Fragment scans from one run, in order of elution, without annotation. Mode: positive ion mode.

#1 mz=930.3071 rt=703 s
**LARGE, over 33%** 223.067; 299.068; 355.079; 356.071; 357.070; 358.070; 359.047; 361.019; 373.099; 431.086
**MEDIUM, 8 to 33%** 167.053; 168.049; 224.069; 225.058; 281.053; 284.997; 287.000; 297.073; 297.092; 300.064; 301.072; 357.009; 360.034; 362.002; 371.088; 372.099; 372.149; 374.092; 375.075; 375.103; 429.099; 430.078; 431.121; 432.083; 447.099; 447.133

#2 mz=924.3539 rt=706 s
**LARGE, over 33%** 299.067; 355.074; 359.029; 371.103
**MEDIUM, 8 to 33%** 167.057; 223.068; 225.047; 285.012; 297.088; 356.071; 357.069; 360.029; 372.109; 373.089; 429.096; 430.089; 431.091; 445.124
**SMALL, up to 8%** 149.049; 239.082; 239.103; 300.066; 301.067; 303.017; 341.034; 361.025; 374.085; 415.025; 446.122

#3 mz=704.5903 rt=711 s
**LARGE, over 33%** 223.064; 225.045; 299.067; 355.070; 359.037; 563.500; 563.517; 564.502
**MEDIUM, 8 to 33%** 95.079; 101.095; 133.089; 224.074; 245.111; 261.130; 268.984; 281.067; 285.011; 287.011; 294.295; 300.079; 303.035; 342.968; 356.076; 357.067; 358.097; 360.024; 361.022; 371.106; 372.115; 373.074; 373.106; 375.147; 391.298; 429.074; 431.056; 565.494

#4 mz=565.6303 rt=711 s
**LARGE, over 33%** 282.285; 310.314
**MEDIUM, 8 to 33%** 281.274; 281.303; 283.264; 283.304; 284.284; 299.307; 300.319; 309.335; 311.313; 327.286; 327.334; 563.379
**SMALL, up to 8%** 123.043; 151.080; 179.122; 211.125; 255.116; 261.175; 267.141; 271.144; 299.273; 303.173; 305.255; 312.306; 312.353; 314.354; 326.265; 328.341; 341.198; 360.128; 531.206; 562.459; 563.315; 563.475

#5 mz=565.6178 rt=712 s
**LARGE, over 33%** 282.288; 299.314; 310.314
**MEDIUM, 8 to 33%** 281.296; 283.289; 309.333; 311.299; 311.323; 312.324; 327.349; 563.387
**SMALL, up to 8%** 133.104; 155.056; 181.054; 191.144; 207.246; 217.123; 261.146; 284.309; 285.140; 287.873; 300.302; 309.373; 330.332; 340.217; 454.140; 562.390; 562.488; 563.320

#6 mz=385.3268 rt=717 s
**LARGE, over 33%** 107.094; 109.080; 109.104; 135.105; 138.091; 139.125; 142.932; 147.120; 149.113; 151.139; 158.122; 163.102; 178.109; 192.130; 207.092; 216.046; 222.254; 246.051; 261.068; 261.144; 265.129; 271.210; 285.242; 303.336; 310.088; 322.078; 323.183; 333.294; 338.220; 348.082; 352.960; 368.039; 368.366; 368.401; 382.285; 383.326

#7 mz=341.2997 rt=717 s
**LARGE, over 33%** 111.049; 132.988; 142.055; 144.081; 149.048; 179.141; 196.150; 196.180; 208.061; 217.102; 220.154; 229.148; 230.982; 235.103; 237.162; 251.098; 251.892; 260.159; 263.082; 268.207; 270.179; 295.181; 296.219; 324.185; 327.057

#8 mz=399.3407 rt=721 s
**LARGE, over 33%** 289.186; 291.167; 336.234; 382.090; 397.241; 397.267
**MEDIUM, 8 to 33%** 123.030; 135.033; 147.126; 161.148; 178.074; 188.157; 190.096; 193.126; 201.030; 207.213; 208.123; 215.091; 236.278; 260.093; 270.141; 279.111; 299.143; 330.181; 337.229; 337.249; 341.290; 347.309; 352.299; 353.273; 354.184; 356.167; 367.303

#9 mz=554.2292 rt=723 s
**LARGE, over 33%** 223.066; 225.046; 285.013; 299.065; 355.075
**MEDIUM, 8 to 33%** 207.030; 224.068; 226.044; 227.036; 267.000; 281.051; 286.013; 287.013; 300.066; 301.062; 303.024; 356.078; 357.072; 371.103; 373.091
**SMALL, up to 8%** 167.058; 268.988; 282.057; 283.039; 297.090; 358.069; 359.034; 372.102

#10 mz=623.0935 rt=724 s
**LARGE, over 33%** 477.994; 540.012; 558.026
**MEDIUM, 8 to 33%** 331.960; 351.976; 391.989; 393.971; 413.976; 415.990; 455.986; 457.984; 476.003; 478.993; 541.002; 620.474
**SMALL, up to 8%** 267.951; 269.933; 287.953; 289.948; 290.927; 292.917; 309.954; 333.942; 353.947; 373.964; 376.315; 394.970; 395.972; 457.004; 539.912; 540.139; 558.994; 619.411; 619.455; 621.380; 621.466

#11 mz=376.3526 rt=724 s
**LARGE, over 33%** 374.301
**MEDIUM, 8 to 33%** 149.058; 210.052; 211.085; 211.110; 374.386
**SMALL, up to 8%** 102.117; 133.081; 142.077; 147.807; 151.041; 173.128; 203.052; 206.039; 212.067; 223.133; 240.025; 250.142; 253.102; 255.211; 255.246; 263.071; 270.972; 287.255; 329.065; 331.120

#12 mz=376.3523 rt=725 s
**LARGE, over 33%** 211.087; 374.313
**MEDIUM, 8 to 33%** 211.056; 257.030; 331.137; 359.170; 374.236
**SMALL, up to 8%** 97.103; 109.100; 126.096; 141.070; 175.090; 188.158; 191.078; 195.122; 199.088; 220.138; 223.141; 227.213; 235.202; 245.107; 249.083; 252.070; 273.070; 285.044; 287.117; 303.143; 317.134; 318.120; 332.261; 334.204; 334.692; 340.136

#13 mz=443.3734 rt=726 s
**LARGE, over 33%** 237.123; 261.119; 376.314; 376.349; 397.283; 441.304; 441.343
**MEDIUM, 8 to 33%** 123.120; 126.112; 132.993; 148.087; 156.116; 164.993; 169.077; 188.085; 194.175; 196.145; 209.163; 220.049; 231.056; 232.023; 237.168; 245.068; 271.049; 283.171; 298.161; 300.197; 311.066; 331.144; 337.064; 339.225; 377.308; 377.341; 395.258; 400.357; 428.754

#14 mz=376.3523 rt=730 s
**LARGE, over 33%** 374.307

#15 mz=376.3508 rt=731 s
**LARGE, over 33%** 374.307

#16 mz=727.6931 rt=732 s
**LARGE, over 33%** 374.305
**MEDIUM, 8 to 33%** 375.307; 376.319
**SMALL, up to 8%** 377.326

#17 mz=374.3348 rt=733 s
**LARGE, over 33%** 149.067; 211.082; 247.019
**MEDIUM, 8 to 33%** 140.062; 147.002; 151.118; 176.081; 199.072; 229.014; 249.024

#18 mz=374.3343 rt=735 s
**LARGE, over 33%** 99.054; 141.053

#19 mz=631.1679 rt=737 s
**LARGE, over 33%** 223.055; 224.073; 285.041; 299.057; 355.076; 356.073; 357.074; 374.304; 629.483; 629.548
**MEDIUM, 8 to 33%** 123.082; 147.111; 161.133; 184.037; 211.995; 225.055; 225.105; 230.158; 235.091; 257.229; 279.118; 284.122; 285.008; 287.007; 301.078; 328.209; 341.035; 359.056; 371.076; 431.096; 445.151; 501.441; 573.209; 573.553; 629.319; 629.367

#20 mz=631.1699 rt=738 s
**LARGE, over 33%** 223.065; 225.042; 257.224; 285.012; 299.067; 355.077; 356.073; 357.067; 359.023; 374.299; 629.425
**MEDIUM, 8 to 33%** 111.079; 134.016; 167.056; 171.107; 175.047; 181.092; 185.063; 189.004; 224.078; 226.042; 244.093; 266.998; 281.053; 286.112; 297.083; 299.198; 300.067; 329.251; 356.033; 358.066; 373.071; 416.259; 511.167; 585.380; 628.474

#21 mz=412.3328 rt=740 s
**LARGE, over 33%** 376.318
**MEDIUM, 8 to 33%** 377.325

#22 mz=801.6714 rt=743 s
**LARGE, over 33%** 376.330; 412.302
**MEDIUM, 8 to 33%** 377.327; 413.295; 414.294
**SMALL, up to 8%** 376.230; 378.339; 412.225; 413.323

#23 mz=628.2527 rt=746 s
**LARGE, over 33%** 223.067; 285.012; 299.065; 355.074
**MEDIUM, 8 to 33%** 167.060; 224.068; 225.048; 267.004; 281.055; 287.015; 300.068; 301.065; 303.022; 356.074; 357.074; 359.030; 360.027; 371.105; 373.085
**SMALL, up to 8%** 207.036; 226.041; 227.038; 268.980; 286.014; 297.084; 341.030; 358.073; 372.111; 374.080; 429.095

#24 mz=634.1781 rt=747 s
**LARGE, over 33%** 223.066; 224.068; 225.053; 285.011; 285.035; 286.018; 287.008; 288.016; 299.075; 300.066; 301.061; 355.073; 356.081; 357.079; 358.081; 359.078; 360.037; 361.035; 374.108; 631.113; 632.127
**MEDIUM, 8 to 33%** 167.063; 226.044; 226.068; 227.045; 228.062; 281.048; 299.035; 302.065; 303.060; 305.019; 362.024; 371.108; 372.096; 373.086; 432.103

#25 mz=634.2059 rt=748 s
**LARGE, over 33%** 224.067; 225.061; 285.014; 287.008; 299.075; 300.075; 301.064; 356.079; 357.076; 358.075; 361.030; 631.126; 632.115
**MEDIUM, 8 to 33%** 167.055; 223.065; 226.048; 227.048; 247.021; 267.000; 268.010; 286.013; 287.039; 298.084; 302.073; 303.055; 343.016; 355.082; 359.072; 362.028; 373.109; 374.112; 376.091; 376.319; 376.337; 432.095; 631.401

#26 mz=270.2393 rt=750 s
**LARGE, over 33%** 225.162; 226.148
**MEDIUM, 8 to 33%** 98.064; 168.104; 169.088; 207.154; 208.158; 224.132
**SMALL, up to 8%** 96.083; 123.107; 124.114; 126.095; 139.117; 151.078; 152.112; 152.140; 161.103; 167.117; 170.132; 171.152; 175.151; 177.168; 186.104; 189.107; 193.113; 195.133; 198.095; 201.121; 202.119; 212.136; 225.217; 227.169; 254.080

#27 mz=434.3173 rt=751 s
**LARGE, over 33%** 376.323
**MEDIUM, 8 to 33%** 137.077; 377.322; 432.259
**SMALL, up to 8%** 99.088; 123.039; 166.088; 388.181; 390.185

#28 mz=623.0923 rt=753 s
**LARGE, over 33%** 540.024
**MEDIUM, 8 to 33%** 289.958; 353.948; 393.955; 393.996; 413.981; 415.984; 455.984; 475.974; 476.015; 477.954; 478.004; 541.005; 558.028
**SMALL, up to 8%** 214.995; 247.946; 249.001; 267.942; 279.210; 291.938; 311.958; 314.975; 329.961; 333.953; 349.970; 351.973; 371.961; 373.973; 376.311; 376.330; 394.999; 395.968; 433.994; 476.993; 479.018; 559.048

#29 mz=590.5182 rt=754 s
**LARGE, over 33%** 376.327; 587.549; 587.613; 588.542
**MEDIUM, 8 to 33%** 101.078; 165.096; 203.126; 216.944; 225.164; 232.999; 233.154; 247.117; 251.053; 262.109; 263.123; 265.192; 310.272; 310.302; 323.161; 327.400; 333.207; 348.262; 355.313; 366.243; 366.287; 372.964; 377.303; 381.258; 385.223; 403.194; 424.306; 441.068; 473.165; 587.486; 587.658; 588.493

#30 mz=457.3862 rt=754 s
**LARGE, over 33%** 101.067; 101.099; 109.106; 141.094; 188.090; 193.133; 194.893; 201.030; 205.105; 221.098; 223.114; 223.193; 233.128; 292.066; 312.033; 319.338; 320.208; 355.155; 355.243; 369.079; 376.316; 376.352; 377.344; 399.261; 401.397; 411.245; 454.450; 455.310; 455.358

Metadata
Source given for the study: Colostethus panamansis
Instrument: maXis
Extract: ethyl acetate
Medium: R2A broth
Setting: ventral skin
Title: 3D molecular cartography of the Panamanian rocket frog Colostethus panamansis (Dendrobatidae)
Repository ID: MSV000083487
